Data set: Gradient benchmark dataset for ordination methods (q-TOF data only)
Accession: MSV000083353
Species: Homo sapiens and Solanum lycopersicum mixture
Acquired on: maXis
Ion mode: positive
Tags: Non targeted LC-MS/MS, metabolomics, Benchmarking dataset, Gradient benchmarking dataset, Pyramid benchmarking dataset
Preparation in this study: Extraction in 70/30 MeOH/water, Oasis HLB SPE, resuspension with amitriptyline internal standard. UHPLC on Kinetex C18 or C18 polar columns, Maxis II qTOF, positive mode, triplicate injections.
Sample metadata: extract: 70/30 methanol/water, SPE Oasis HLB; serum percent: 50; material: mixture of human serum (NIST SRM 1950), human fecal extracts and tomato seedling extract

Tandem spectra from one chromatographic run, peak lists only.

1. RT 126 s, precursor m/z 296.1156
109.1057 | 4%
119.0668 | 3%
139.0066 | 3%
181.1594 | 3%
183.0254 | 3%
209.0296 | 9%
210.0058 | 5%
210.0368 | 100%
211.0378 | 19%
212.0328 | 4%
221.1028 | 18%
222.1024 | 3%
227.0639 | 4%
253.0783 | 22%
254.0795 | 5%
277.1051 | 5%
294.1057 | 3%

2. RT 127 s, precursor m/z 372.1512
133.0750 | 3%
148.0502 | 49%
148.0865 | 17%
149.0531 | 2%
176.0811 | 100%
177.0835 | 12%
237.1171 | 2%
372.1553 | 12%

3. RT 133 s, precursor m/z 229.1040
91.0540 | 5%
103.0531 | 6%
118.0669 | 12%
132.0793 | 6%
136.9511 | 7%
153.9563 | 5%
157.0789 | 8%
159.0921 | 41%
160.0947 | 8%
170.0704 | 6%
171.0841 | 13%
172.0852 | 8%
174.1024 | 12%
175.0806 | 8%
182.9567 | 8%
184.0868 | 8%
186.1012 | 100%
187.1048 | 19%
197.0491 | 6%
201.1179 | 11%
229.1079 | 36%

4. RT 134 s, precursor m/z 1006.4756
86.0958 | 13%
110.0698 | 17%
143.1152 | 10%
155.0853 | 16%
225.1198 | 9%
263.1389 | 100%
264.1465 | 12%
367.2333 | 39%
368.2412 | 13%
383.1508 | 14%
395.2273 | 39%
396.2265 | 11%
400.2040 | 17%
409.2149 | 10%
464.2127 | 25%
549.3050 | 12%
563.2826 | 13%
564.2952 | 9%
622.0366 | 11%
732.3368 | 10%
808.8712 | 16%
809.3820 | 15%

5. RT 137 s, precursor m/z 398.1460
115.9597 | 5%
133.9697 | 5%
172.0983 | 7%
210.0356 | 17%
211.0397 | 2%
221.1078 | 38%
222.1110 | 5%
247.1236 | 7%
253.0794 | 100%
254.0823 | 19%
255.0800 | 4%
279.0950 | 27%
280.1006 | 6%

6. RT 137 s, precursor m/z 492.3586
128.0707 | 12%
299.2376 | 3%
474.3580 | 100%
475.3612 | 28%
476.3657 | 5%

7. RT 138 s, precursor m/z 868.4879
85.0260 | 18%
114.0900 | 35%
129.0553 | 34%
145.0471 | 15%
157.0989 | 40%
253.1298 | 15%
253.1936 | 100%
254.1951 | 23%
271.2036 | 21%
293.1031 | 14%
377.1342 | 19%
414.3275 | 17%
441.1977 | 19%
453.5203 | 14%
474.3467 | 15%
475.3679 | 15%
622.0291 | 16%
721.9256 | 16%
850.4928 | 60%
851.5101 | 39%
852.5089 | 22%
866.5007 | 17%

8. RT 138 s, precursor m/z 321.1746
108.0792 | 69%
109.0846 | 4%
126.0894 | 18%
134.0947 | 5%
136.0745 | 79%
137.0750 | 9%
148.0747 | 4%
150.0589 | 3%
150.0904 | 100%
151.0946 | 5%
160.0892 | 4%
166.0860 | 4%
168.1020 | 47%
169.1120 | 8%
178.0874 | 29%
196.0981 | 25%
197.1017 | 9%
233.1675 | 13%
242.0792 | 4%
261.1618 | 8%
275.1693 | 7%
303.1708 | 6%

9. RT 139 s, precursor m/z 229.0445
103.0535 | 7%
115.0523 | 3%
127.0525 | 5%
128.0606 | 41%
129.0670 | 15%
130.0720 | 3%
131.0484 | 12%
139.0536 | 17%
145.0624 | 5%
155.0582 | 10%
156.0560 | 3%
157.0641 | 100%
158.0676 | 10%
167.0487 | 3%
168.0570 | 6%
173.0580 | 5%
184.0506 | 12%
185.0592 | 33%
186.0621 | 5%
195.0561 | 3%
200.0470 | 6%

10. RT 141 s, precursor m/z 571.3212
87.0433 | 8%
89.0565 | 15%
117.0887 | 9%
131.0717 | 7%
133.0846 | 100%
134.0830 | 10%
144.0781 | 15%
175.0950 | 7%
177.1114 | 70%
178.1128 | 7%
199.0935 | 14%
221.1370 | 23%
265.1603 | 7%
283.1801 | 14%
287.1339 | 7%
375.2072 | 7%
393.2086 | 9%
435.2232 | 7%
479.2562 | 10%
481.2695 | 7%
551.2979 | 10%
568.3029 | 8%

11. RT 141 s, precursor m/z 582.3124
80.0564 | 10%
89.0548 | 13%
133.0858 | 100%
135.0956 | 10%
144.0768 | 17%
177.1131 | 48%
188.1021 | 12%
199.0927 | 17%
221.1346 | 18%
229.0391 | 12%
233.0705 | 11%
277.0989 | 15%
287.1449 | 19%
325.1621 | 11%
393.2059 | 12%
435.2157 | 10%
558.0133 | 18%
569.3109 | 15%
579.3167 | 34%
579.4113 | 15%
579.8340 | 35%
580.3090 | 15%

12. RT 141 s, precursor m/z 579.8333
89.0587 | 16%
133.0852 | 100%
134.0842 | 13%
144.0778 | 18%
159.1172 | 9%
161.1307 | 10%
166.0881 | 28%
177.1107 | 76%
178.1131 | 15%
218.0989 | 15%
221.1364 | 30%
229.0495 | 24%
255.2094 | 46%
256.2149 | 14%
277.0894 | 13%
283.1756 | 15%
303.1095 | 15%
435.2201 | 15%
523.2653 | 15%
560.4005 | 21%
561.4039 | 12%
578.3287 | 13%

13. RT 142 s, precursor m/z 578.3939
89.0583 | 8%
105.0701 | 6%
126.1261 | 13%
133.0844 | 21%
135.1147 | 6%
145.1009 | 6%
147.1151 | 11%
161.1304 | 41%
162.1389 | 8%
166.0907 | 5%
175.1454 | 5%
177.1078 | 19%
221.1382 | 11%
253.1891 | 5%
255.2106 | 100%
256.2148 | 16%
273.2176 | 18%
399.3412 | 5%
435.2793 | 24%
560.3976 | 60%
561.4017 | 10%
576.3882 | 30%

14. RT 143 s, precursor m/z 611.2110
251.0581 | 5%
263.1132 | 9%
264.1187 | 7%
291.1189 | 30%
292.1246 | 9%
293.0802 | 6%
323.1319 | 8%
339.1414 | 8%
339.2194 | 6%
380.1099 | 8%
396.3250 | 6%
449.1685 | 100%
450.1707 | 23%
451.1771 | 8%
518.1784 | 5%
591.3111 | 5%
592.3917 | 6%
611.2170 | 7%

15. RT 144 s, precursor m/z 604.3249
89.0581 | 15%
117.0859 | 12%
133.0848 | 100%
144.0769 | 17%
147.0437 | 19%
177.1102 | 79%
178.1158 | 21%
179.1104 | 13%
188.1024 | 19%
275.9916 | 15%
277.0991 | 19%
319.1863 | 13%
331.1675 | 12%
337.2056 | 24%
339.2195 | 29%
398.3400 | 46%
399.3404 | 20%
481.2579 | 15%
560.3820 | 13%
568.2986 | 13%
601.3309 | 34%
601.8326 | 54%

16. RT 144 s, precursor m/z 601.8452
89.0587 | 33%
133.0839 | 56%
134.0878 | 13%
144.0760 | 16%
166.0846 | 12%
177.1092 | 100%
221.1411 | 28%
234.9917 | 22%
240.1064 | 18%
275.9894 | 18%
287.1470 | 12%
289.0021 | 15%
319.1912 | 17%
321.1157 | 13%
331.1782 | 19%
337.2049 | 26%
398.3399 | 86%
399.3435 | 22%
446.2482 | 17%
560.3946 | 16%
561.4069 | 14%
569.3132 | 12%

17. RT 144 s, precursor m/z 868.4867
866.4899 | 100%

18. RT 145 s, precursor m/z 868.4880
866.4907 | 100%

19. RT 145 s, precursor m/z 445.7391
98.0965 | 10%
163.0276 | 5%
181.0384 | 6%
189.0445 | 6%
207.0546 | 8%
233.0678 | 5%
243.0679 | 3%
251.0813 | 10%
253.1799 | 3%
255.2102 | 3%
273.2184 | 3%
277.0909 | 7%
297.0433 | 3%
339.2253 | 3%
372.7231 | 4%
380.3280 | 4%
398.3402 | 100%
399.2997 | 3%
399.3455 | 30%
400.3409 | 4%
428.3159 | 5%
430.3297 | 7%

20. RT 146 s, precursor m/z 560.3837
558.3785 | 100%

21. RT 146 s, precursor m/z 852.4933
850.4942 | 100%

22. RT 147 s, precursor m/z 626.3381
89.0598 | 2%
102.0656 | 3%
133.0836 | 10%
177.1120 | 7%
456.9879 | 2%
477.9945 | 3%
478.9953 | 3%
540.0040 | 3%
541.0095 | 11%
542.0147 | 4%
559.0173 | 5%
622.0300 | 4%
623.0323 | 100%
624.0350 | 35%

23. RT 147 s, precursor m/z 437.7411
89.0595 | 28%
98.0937 | 16%
133.0845 | 37%
145.0159 | 18%
163.0304 | 17%
174.0683 | 21%
177.1132 | 36%
181.0359 | 18%
189.0422 | 30%
196.0856 | 37%
207.0561 | 70%
218.1031 | 20%
227.1046 | 14%
233.0694 | 48%
251.0798 | 100%
262.1230 | 13%
277.0948 | 77%
303.1114 | 15%
321.1268 | 16%
380.3281 | 14%
398.3419 | 72%
399.3449 | 24%

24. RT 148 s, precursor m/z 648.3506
89.0575 | 13%
133.0846 | 100%
144.0763 | 25%
166.0869 | 19%
177.1115 | 48%
188.1034 | 30%
221.1380 | 23%
243.1218 | 12%
525.2912 | 9%
613.3431 | 9%
645.3560 | 49%
645.8549 | 59%
646.3512 | 21%

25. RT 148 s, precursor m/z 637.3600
89.0583 | 55%
124.0810 | 12%
131.0694 | 15%
133.0843 | 96%
134.0877 | 11%
144.0765 | 22%
177.1102 | 100%
178.1125 | 14%
199.0938 | 14%
221.1421 | 14%
243.1237 | 11%
283.1846 | 9%
284.1778 | 10%
287.1408 | 9%
331.1728 | 9%
375.1931 | 10%
394.1950 | 8%
435.2268 | 10%
507.2809 | 8%
525.2908 | 9%
567.2956 | 13%
602.0203 | 20%

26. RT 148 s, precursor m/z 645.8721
87.0457 | 10%
89.0569 | 23%
131.0690 | 10%
133.0831 | 100%
134.0860 | 10%
144.0728 | 9%
155.0955 | 6%
175.0973 | 7%
177.1098 | 53%
188.1020 | 7%
194.0470 | 5%
194.0748 | 5%
207.0557 | 6%
221.1379 | 22%
265.1683 | 6%
283.1736 | 12%
309.1868 | 7%
310.1879 | 6%
375.1729 | 5%
419.2174 | 5%
613.3377 | 8%
644.0123 | 17%

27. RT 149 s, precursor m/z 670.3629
89.0579 | 27%
133.0849 | 100%
144.0767 | 68%
166.0903 | 23%
177.1113 | 88%
178.1157 | 13%
188.1030 | 28%
221.1391 | 19%
667.3682 | 75%
667.8712 | 50%
668.3712 | 37%

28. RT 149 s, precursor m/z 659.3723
89.0577 | 25%
131.0701 | 5%
133.0840 | 100%
134.0916 | 7%
144.0754 | 17%
166.0897 | 9%
175.0963 | 8%
177.1123 | 84%
178.1151 | 10%
188.0990 | 6%
221.1392 | 25%
239.1485 | 9%
283.1760 | 14%
287.1445 | 7%
309.1866 | 5%
375.2057 | 6%
391.1949 | 6%
419.2231 | 5%
523.2722 | 6%
602.0297 | 8%
613.3409 | 5%
657.3651 | 7%

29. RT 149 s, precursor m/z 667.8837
89.0588 | 19%
133.0853 | 100%
134.0851 | 7%
144.0741 | 43%
166.0903 | 23%
177.1126 | 85%
188.1044 | 19%
210.1148 | 9%
221.1374 | 29%
222.1381 | 7%
243.1230 | 8%
265.1640 | 8%
283.1767 | 12%
287.1475 | 9%
437.2322 | 11%
481.2642 | 8%
523.2732 | 8%
602.0250 | 10%
613.3398 | 12%
622.0326 | 30%

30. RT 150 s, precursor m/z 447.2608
87.0430 | 12%
89.0587 | 33%
111.0729 | 7%
121.0633 | 7%
128.0679 | 6%
131.0483 | 6%
131.0682 | 6%
133.0842 | 67%
139.0524 | 5%
146.0932 | 6%
161.1306 | 7%
177.1120 | 36%
178.1192 | 6%
207.0552 | 11%
221.1425 | 11%
233.0669 | 14%
251.0798 | 14%
273.2204 | 7%
277.1043 | 7%
303.1247 | 7%
430.3307 | 100%
431.3336 | 23%

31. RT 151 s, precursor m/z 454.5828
87.0427 | 14%
89.0582 | 26%
107.0494 | 12%
124.0772 | 10%
133.0842 | 100%
134.0874 | 13%
177.1120 | 59%
178.1109 | 10%
199.0756 | 47%
207.0550 | 10%
221.1405 | 13%
233.0666 | 15%
243.1218 | 10%
251.0813 | 15%
277.0952 | 18%
287.1437 | 10%
305.1575 | 10%
349.1805 | 27%
375.1944 | 11%
393.2072 | 32%
394.2120 | 10%
437.2349 | 23%

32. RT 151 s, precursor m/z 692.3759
89.0584 | 22%
133.0841 | 100%
144.0760 | 53%
166.0912 | 48%
177.1112 | 89%
178.1128 | 18%
188.1028 | 45%
221.1377 | 25%
689.3777 | 97%
689.8809 | 54%
690.3810 | 54%

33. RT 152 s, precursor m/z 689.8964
89.0580 | 21%
102.0680 | 6%
117.0890 | 5%
124.0786 | 5%
133.0845 | 100%
134.0884 | 5%
144.0755 | 6%
166.0913 | 8%
177.1112 | 66%
178.1132 | 6%
188.1030 | 10%
199.1235 | 5%
221.1375 | 20%
265.1645 | 5%
283.1729 | 9%
309.1962 | 6%
435.2172 | 6%
523.1746 | 7%
524.1828 | 5%
540.0130 | 6%
602.0183 | 9%
622.0326 | 11%

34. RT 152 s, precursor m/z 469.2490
89.0579 | 34%
102.0672 | 7%
133.0844 | 100%
134.0870 | 9%
177.1111 | 48%
178.1131 | 6%
205.0166 | 7%
207.0546 | 7%
218.0984 | 6%
221.1359 | 23%
233.0689 | 11%
251.0775 | 15%
277.0952 | 14%
287.1485 | 8%
305.1570 | 11%
331.1683 | 8%
347.1690 | 7%
349.1859 | 20%
393.2060 | 18%
419.2252 | 7%
437.2391 | 24%
463.2465 | 6%

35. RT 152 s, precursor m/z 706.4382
87.0418 | 6%
89.0571 | 17%
117.0882 | 7%
133.0849 | 100%
134.0890 | 16%
144.0764 | 26%
166.0903 | 9%
175.0947 | 10%
177.1108 | 62%
178.1149 | 8%
180.0999 | 6%
188.1017 | 14%
210.1137 | 7%
221.1399 | 35%
222.1417 | 9%
283.1717 | 19%
375.1951 | 8%
463.2468 | 6%
481.2535 | 7%
595.3445 | 6%
613.3358 | 6%
704.4378 | 65%

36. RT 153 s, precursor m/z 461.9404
87.0438 | 11%
89.0579 | 63%
100.9935 | 4%
102.0674 | 11%
107.0556 | 4%
117.0855 | 5%
120.0808 | 5%
124.0777 | 5%
131.0686 | 11%
133.0842 | 100%
134.0889 | 10%
139.0609 | 5%
159.1065 | 6%
177.1118 | 24%
178.1111 | 4%
189.0510 | 5%
203.0686 | 17%
221.1361 | 12%
239.1537 | 11%
269.0883 | 4%
277.0969 | 6%
288.1561 | 5%

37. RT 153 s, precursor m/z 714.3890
89.0560 | 6%
131.0700 | 3%
133.0847 | 24%
144.0748 | 5%
147.0432 | 3%
166.0921 | 5%
175.0355 | 3%
177.1107 | 22%
178.1159 | 3%
179.0692 | 9%
188.1019 | 4%
207.0658 | 18%
208.0677 | 3%
221.1367 | 7%
239.1478 | 3%
251.0914 | 100%
252.0950 | 12%
253.0946 | 4%
711.3965 | 6%
711.8977 | 7%
712.2937 | 7%
712.3976 | 4%

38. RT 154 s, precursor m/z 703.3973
89.0574 | 12%
113.0608 | 5%
133.0849 | 100%
134.0867 | 7%
144.0775 | 13%
166.0932 | 5%
175.0919 | 5%
177.1111 | 70%
178.1166 | 5%
180.1036 | 5%
221.1366 | 24%
222.1465 | 5%
265.1638 | 5%
283.1738 | 8%
287.1489 | 10%
303.1364 | 6%
309.1914 | 6%
375.2141 | 5%
525.2905 | 8%
567.3024 | 7%
611.3295 | 6%
644.0109 | 8%

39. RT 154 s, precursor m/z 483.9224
89.0582 | 32%
102.0668 | 9%
124.0802 | 8%
133.0849 | 100%
144.0779 | 9%
146.0930 | 9%
177.1119 | 53%
178.1131 | 7%
207.0536 | 10%
221.1350 | 14%
233.0690 | 10%
251.0813 | 11%
277.0950 | 15%
305.1574 | 12%
331.1720 | 8%
349.1841 | 17%
375.1967 | 9%
393.2098 | 27%
419.2258 | 9%
437.2328 | 24%
481.2618 | 18%
481.9200 | 8%

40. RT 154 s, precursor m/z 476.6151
80.0535 | 5%
87.0401 | 11%
89.0575 | 58%
90.0605 | 5%
102.0659 | 10%
115.0721 | 5%
117.0895 | 7%
124.0789 | 5%
131.0702 | 6%
133.0847 | 100%
134.0878 | 9%
152.0584 | 4%
177.0492 | 4%
177.1119 | 45%
179.1198 | 5%
199.0990 | 4%
207.0565 | 5%
221.1383 | 9%
233.0675 | 5%
239.1452 | 6%
251.0727 | 6%
277.0938 | 5%

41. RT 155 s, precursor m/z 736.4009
89.0583 | 14%
102.0686 | 9%
133.0846 | 100%
144.0760 | 34%
166.0900 | 44%
177.1114 | 78%
178.1161 | 10%
188.1032 | 30%
210.1167 | 16%
221.1391 | 36%
232.1330 | 9%
265.1621 | 10%
283.1731 | 13%
309.1915 | 8%
430.3364 | 12%
569.3164 | 7%
655.3547 | 7%
657.3712 | 7%
701.3931 | 7%
733.4111 | 44%
733.9130 | 32%
734.4171 | 26%

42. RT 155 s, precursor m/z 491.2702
87.0439 | 7%
89.0586 | 36%
102.0650 | 8%
131.0658 | 6%
133.0838 | 100%
139.0522 | 6%
144.0758 | 7%
174.0714 | 10%
177.1120 | 62%
178.1155 | 6%
196.0865 | 8%
199.0963 | 7%
221.1402 | 23%
239.1446 | 5%
251.0801 | 10%
277.0898 | 7%
283.1720 | 6%
287.1484 | 6%
419.2253 | 5%
474.3573 | 7%
479.2437 | 9%
481.2587 | 9%

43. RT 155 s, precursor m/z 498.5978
89.0588 | 28%
102.0661 | 20%
133.0852 | 100%
144.0761 | 10%
146.0929 | 9%
166.0888 | 8%
177.1110 | 57%
207.0555 | 7%
221.1379 | 20%
243.1207 | 7%
251.0817 | 10%
277.0955 | 6%
305.1553 | 7%
331.1748 | 7%
349.1831 | 17%
375.1941 | 9%
393.2079 | 11%
435.2195 | 7%
437.2375 | 21%
463.2503 | 7%
481.2619 | 18%
496.5992 | 7%

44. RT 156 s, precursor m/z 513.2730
89.0575 | 35%
133.0851 | 85%
138.0310 | 19%
144.0767 | 20%
160.0452 | 20%
163.0268 | 19%
166.0901 | 28%
174.0742 | 15%
177.1112 | 62%
188.1037 | 19%
189.0423 | 18%
196.0834 | 25%
207.0546 | 39%
218.1000 | 24%
221.1374 | 20%
233.0691 | 27%
251.0796 | 41%
277.0988 | 32%
511.2761 | 99%
511.6090 | 100%

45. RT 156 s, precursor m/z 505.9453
87.0449 | 8%
89.0573 | 32%
124.0779 | 6%
133.0846 | 100%
139.0504 | 7%
144.0768 | 17%
174.0724 | 9%
177.1118 | 64%
178.1144 | 11%
196.0842 | 16%
199.0946 | 11%
204.0717 | 7%
207.0548 | 9%
221.1369 | 25%
233.0677 | 11%
243.1217 | 10%
251.0786 | 15%
277.0983 | 15%
331.1693 | 9%
375.1967 | 11%
393.2088 | 11%
481.2586 | 11%

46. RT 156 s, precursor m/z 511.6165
89.0584 | 23%
102.0666 | 16%
124.0797 | 11%
133.0846 | 100%
144.0772 | 17%
166.0892 | 11%
174.0705 | 13%
177.1117 | 55%
207.0500 | 11%
218.1015 | 11%
221.1391 | 18%
233.0697 | 15%
251.0822 | 11%
277.0962 | 15%
393.2093 | 19%
437.2385 | 19%
481.2601 | 17%
511.6134 | 39%

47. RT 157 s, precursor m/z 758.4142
89.0583 | 17%
102.0667 | 7%
117.0900 | 6%
124.0783 | 10%
131.0697 | 10%
133.0843 | 100%
134.0907 | 5%
144.0766 | 15%
146.0942 | 6%
166.0898 | 9%
175.0986 | 7%
177.1110 | 52%
178.1169 | 4%
188.1018 | 12%
199.1258 | 6%
219.1233 | 5%
221.1385 | 19%
265.1679 | 4%
283.1741 | 4%
755.4126 | 8%
755.9316 | 7%
756.4340 | 6%

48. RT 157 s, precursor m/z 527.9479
89.0579 | 20%
133.0837 | 53%
144.0751 | 37%
147.0363 | 11%
166.0889 | 15%
177.1111 | 39%
188.1031 | 15%
207.0537 | 12%
210.1172 | 8%
218.0989 | 10%
221.1400 | 14%
233.0680 | 16%
240.1130 | 10%
251.0785 | 21%
277.0944 | 19%
525.2863 | 9%
525.9521 | 87%
526.2867 | 100%

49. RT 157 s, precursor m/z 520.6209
89.0581 | 24%
102.0663 | 9%
133.0843 | 100%
134.0883 | 7%
144.0764 | 17%
152.0605 | 11%
160.0468 | 8%
166.0890 | 15%
174.0716 | 12%
177.1117 | 71%
178.1118 | 9%
188.1034 | 7%
196.0867 | 8%
199.0948 | 9%
221.1376 | 23%
243.1234 | 9%
277.0953 | 7%
375.1962 | 8%
393.2079 | 6%
437.2354 | 9%
463.2488 | 8%
481.2637 | 8%

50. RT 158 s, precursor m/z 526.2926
89.0579 | 32%
102.0661 | 19%
124.0799 | 11%
133.0851 | 100%
134.0877 | 10%
138.0323 | 13%
144.0764 | 24%
146.0922 | 15%
166.0899 | 20%
177.1115 | 81%
188.1015 | 13%
207.0546 | 12%
218.1029 | 11%
221.1378 | 22%
233.0685 | 13%
251.0796 | 24%
277.0941 | 14%
349.1828 | 15%
393.2087 | 14%
437.2339 | 21%
481.2625 | 21%
526.2872 | 46%

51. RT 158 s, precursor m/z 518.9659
80.0527 | 4%
87.0425 | 11%
89.0580 | 41%
102.0664 | 16%
117.0883 | 5%
124.0799 | 9%
131.0699 | 10%
133.0846 | 100%
134.0873 | 6%
175.0955 | 4%
177.1117 | 49%
178.1187 | 5%
188.1031 | 4%
196.0869 | 4%
221.1383 | 10%
239.1477 | 6%
251.0804 | 7%
277.0972 | 4%
283.1730 | 5%
375.1985 | 4%
393.2159 | 4%
481.2639 | 6%

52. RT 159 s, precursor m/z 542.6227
89.0581 | 14%
133.0846 | 50%
138.0336 | 8%
144.0773 | 24%
147.0376 | 10%
156.0765 | 18%
166.0893 | 17%
177.1108 | 37%
188.1034 | 20%
221.1362 | 11%
251.0782 | 12%
277.0941 | 13%
492.3212 | 15%
510.3326 | 10%
528.3424 | 9%
540.6257 | 90%
540.9603 | 100%

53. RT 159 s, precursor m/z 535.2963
89.0580 | 34%
102.0668 | 12%
131.0677 | 6%
133.0848 | 100%
134.0897 | 9%
144.0768 | 16%
152.0603 | 7%
166.0892 | 12%
174.0731 | 7%
175.0961 | 6%
177.1122 | 70%
178.1150 | 7%
188.1039 | 9%
199.0941 | 7%
221.1391 | 22%
251.0819 | 8%
277.0946 | 7%
302.9890 | 7%
391.2002 | 7%
393.2093 | 6%
481.2599 | 10%
525.2925 | 9%

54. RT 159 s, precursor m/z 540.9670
89.0577 | 16%
102.0665 | 12%
124.0791 | 16%
133.0851 | 100%
144.0763 | 29%
146.0939 | 10%
166.0907 | 12%
177.1116 | 67%
188.1021 | 12%
199.0927 | 7%
210.1138 | 7%
221.1385 | 18%
277.0956 | 11%
349.1829 | 11%
393.2091 | 13%
437.2339 | 18%
481.2607 | 18%
525.2858 | 15%
540.9613 | 46%

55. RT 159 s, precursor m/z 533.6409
87.0411 | 6%
89.0574 | 28%
102.0666 | 18%
115.0754 | 4%
117.0902 | 4%
124.0802 | 6%
131.0691 | 4%
133.0850 | 100%
134.0882 | 6%
144.0751 | 5%
146.0942 | 4%
159.1017 | 6%
177.1113 | 44%
188.0736 | 6%
188.1013 | 4%
221.1370 | 14%
239.1504 | 6%
277.0991 | 4%
283.1748 | 5%
302.9887 | 12%
348.9747 | 9%
437.2329 | 4%

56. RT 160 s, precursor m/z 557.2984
89.0585 | 21%
133.0848 | 93%
144.0761 | 46%
160.0439 | 12%
166.0888 | 19%
177.1113 | 73%
188.1027 | 17%
207.0525 | 12%
221.1362 | 19%
232.1281 | 11%
251.0811 | 15%
277.0945 | 15%
481.2624 | 11%
525.2877 | 12%
555.3014 | 99%
555.6372 | 100%

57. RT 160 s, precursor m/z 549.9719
87.0428 | 5%
89.0587 | 22%
102.0669 | 23%
111.0735 | 8%
117.0912 | 4%
124.0800 | 6%
131.0686 | 7%
133.0846 | 100%
134.0862 | 5%
144.0766 | 13%
166.0905 | 7%
177.1109 | 61%
188.1028 | 6%
210.1173 | 5%
221.1365 | 16%
239.1501 | 5%
277.0945 | 5%
283.1752 | 8%
331.1738 | 5%
481.2625 | 6%
525.2858 | 5%
547.3572 | 5%

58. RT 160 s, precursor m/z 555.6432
89.0577 | 20%
102.0664 | 20%
124.0812 | 10%
133.0847 | 100%
134.0874 | 7%
144.0762 | 21%
146.0926 | 17%
166.0905 | 12%
168.1080 | 7%
177.1117 | 63%
188.1037 | 14%
199.0939 | 7%
210.1156 | 9%
221.1376 | 17%
283.1743 | 7%
349.1841 | 12%
391.1913 | 6%
393.2110 | 11%
437.2369 | 14%
481.2623 | 11%
525.2853 | 13%
555.6404 | 25%

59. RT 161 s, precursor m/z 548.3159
87.0434 | 8%
89.0585 | 32%
102.0655 | 17%
111.0712 | 4%
113.0581 | 4%
117.0897 | 6%
124.0803 | 12%
131.0693 | 6%
133.0848 | 100%
134.0887 | 4%
144.0742 | 5%
146.0927 | 5%
156.0747 | 8%
159.1003 | 5%
166.0890 | 5%
175.0957 | 5%
177.1117 | 47%
221.1384 | 13%
283.1710 | 3%
479.2425 | 4%
492.3214 | 5%
525.2869 | 4%

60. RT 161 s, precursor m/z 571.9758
89.0582 | 11%
102.0671 | 5%
124.0794 | 5%
130.0648 | 4%
131.0684 | 4%
133.0850 | 45%
144.0765 | 12%
146.0924 | 5%
166.0884 | 10%
177.1116 | 31%
178.1157 | 4%
188.1038 | 9%
221.1383 | 9%
251.0797 | 4%
393.2101 | 4%
419.2259 | 4%
437.2350 | 5%
525.2911 | 5%
569.3123 | 6%
569.9795 | 31%
570.3135 | 29%
571.9837 | 100%

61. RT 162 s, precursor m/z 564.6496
87.0429 | 6%
89.0587 | 28%
102.0658 | 15%
111.0712 | 4%
117.0886 | 4%
124.0790 | 10%
131.0695 | 7%
133.0847 | 100%
134.0880 | 7%
144.0762 | 7%
146.0934 | 4%
166.0883 | 7%
174.0701 | 4%
175.0960 | 6%
177.1115 | 45%
178.1159 | 5%
188.1030 | 4%
221.1362 | 15%
239.1467 | 5%
265.1631 | 4%
283.1789 | 4%
331.1725 | 4%

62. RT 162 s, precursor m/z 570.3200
89.0572 | 24%
102.0670 | 18%
124.0796 | 18%
131.0677 | 6%
133.0849 | 100%
134.0883 | 6%
144.0762 | 18%
146.0937 | 16%
166.0904 | 15%
168.1068 | 8%
177.1114 | 53%
188.1031 | 13%
210.1168 | 7%
221.1385 | 21%
283.1760 | 9%
349.1845 | 10%
375.1996 | 7%
393.2096 | 11%
437.2374 | 12%
481.2641 | 11%
525.2888 | 12%
570.3154 | 21%

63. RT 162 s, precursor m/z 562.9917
87.0436 | 8%
89.0582 | 29%
102.0674 | 15%
113.0586 | 5%
117.0895 | 3%
124.0799 | 9%
131.0681 | 6%
133.0846 | 100%
134.0905 | 5%
144.0763 | 6%
146.0923 | 4%
155.0975 | 3%
166.0899 | 4%
175.0967 | 4%
177.1106 | 51%
178.1136 | 4%
221.1384 | 10%
239.1421 | 3%
283.1730 | 6%
375.1948 | 3%
393.2119 | 3%
437.2336 | 3%
